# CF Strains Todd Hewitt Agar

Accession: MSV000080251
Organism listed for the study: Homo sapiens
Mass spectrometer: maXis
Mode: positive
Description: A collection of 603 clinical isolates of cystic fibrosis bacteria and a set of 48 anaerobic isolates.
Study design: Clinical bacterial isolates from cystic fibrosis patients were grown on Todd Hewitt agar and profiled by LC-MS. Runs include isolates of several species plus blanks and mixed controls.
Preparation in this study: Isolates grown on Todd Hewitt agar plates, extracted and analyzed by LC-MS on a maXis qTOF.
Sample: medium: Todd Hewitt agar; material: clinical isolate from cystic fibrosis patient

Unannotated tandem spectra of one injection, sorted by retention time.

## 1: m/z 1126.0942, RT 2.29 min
abundant (>50%): 205.0966, 188.0683. less abundant (15-50%): 922.0100. low abundance (<15%): 922.1447, 743.6345, 723.2791, 721.1902, 702.7053, 650.6566, 593.2666, 572.1008, 568.1990, 521.3017, 466.2412, 253.1056, 207.1061, 189.0755, 101.8513.

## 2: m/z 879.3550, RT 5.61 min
abundant (>50%): 451.1723. less abundant (15-50%): 453.1921, 452.1762. low abundance (<15%): 682.0231, 610.5160, 584.3232, 569.3698, 479.1177, 475.3049, 469.1902, 451.2559, 448.5404, 437.1992, 404.2109, 398.2698, 199.1319, 193.0524, 150.0509.

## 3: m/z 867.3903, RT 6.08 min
abundant (>50%): 453.1673, 437.1935. less abundant (15-50%): 454.1707, 438.1967. low abundance (<15%): 456.1708, 455.1684, 439.1946.

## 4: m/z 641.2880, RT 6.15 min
abundant (>50%): 434.1866, 367.1509, 300.1099. less abundant (15-50%): 437.1963, 434.6876, 368.1507, 233.0713. low abundance (<15%): 551.1307, 525.1776, 472.1600, 368.6545, 301.1090, 300.1611, 287.1064, 283.9153, 264.1281, 166.0392, 119.0856.

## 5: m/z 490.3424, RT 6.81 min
abundant (>50%): 490.3388. less abundant (15-50%): 473.0980, 445.3052, 437.1750, 419.1713, 392.1332, 345.2304, 286.1338, 285.9758, 270.9007, 223.0509, 220.1311, 219.1118, 202.1113, 183.1458, 175.0323, 162.1090, 123.0957.

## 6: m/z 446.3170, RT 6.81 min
abundant (>50%): 446.3210. less abundant (15-50%): 401.4665, 401.0524, 397.7033, 365.0158, 338.1458, 261.9519, 239.1570, 239.1078, 222.9361, 221.1499, 215.0319, 197.1176, 190.9538, 176.1149, 132.0989, 115.0640, 88.0773.

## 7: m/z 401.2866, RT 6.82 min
abundant (>50%): 401.2875. low abundance (<15%): 311.8883, 297.2972, 296.2928, 287.1972, 249.7299, 248.0144, 245.0274, 239.2368, 229.9989, 228.9780, 175.8406, 131.0031, 123.1221, 112.0264, 109.0274, 95.0920, 93.0674.

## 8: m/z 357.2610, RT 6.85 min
abundant (>50%): 357.2623. low abundance (<15%): 267.0179, 247.2482, 247.2138, 237.1630, 237.1079, 229.0594, 188.1076, 185.1826, 177.0527, 165.1273, 157.8947, 149.0107, 135.1113, 134.0666, 130.0529, 127.0911, 99.0442.

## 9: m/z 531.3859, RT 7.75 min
abundant (>50%): 531.3845. less abundant (15-50%): 437.1828, 385.0243, 346.9607, 176.0646. low abundance (<15%): 494.1326, 471.2399, 443.2682, 327.1166, 317.1977, 309.0544, 306.8496, 304.9061, 283.2589, 227.2035, 190.9618, 186.1168, 121.0792.

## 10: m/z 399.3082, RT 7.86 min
abundant (>50%): 399.3097. less abundant (15-50%): 122.8533. low abundance (<15%): 343.2132, 325.6914, 299.1717, 296.2459, 274.1630, 240.1605, 233.2273, 228.9813, 211.0916, 187.1057, 176.0729, 175.1061, 168.0627, 161.0251, 137.0989, 133.0604.

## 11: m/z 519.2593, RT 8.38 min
abundant (>50%): 519.2614. less abundant (15-50%): 419.2382, 364.1733, 363.1752, 308.1151, 307.1112, 251.0463. low abundance (<15%): 516.3969, 406.2958, 309.2150, 302.8718, 252.1418, 219.1232, 199.9097, 157.0562, 153.0930, 145.0070, 86.0958.

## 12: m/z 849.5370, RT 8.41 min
abundant (>50%): 519.2609. less abundant (15-50%): 520.2649, 353.2656. low abundance (<15%): 781.2152, 776.2946, 609.0584, 599.1642, 568.4266, 523.7556, 519.3412, 495.0656, 490.2825, 486.1492, 437.1912, 351.1055, 240.2371, 161.0803, 107.9672.
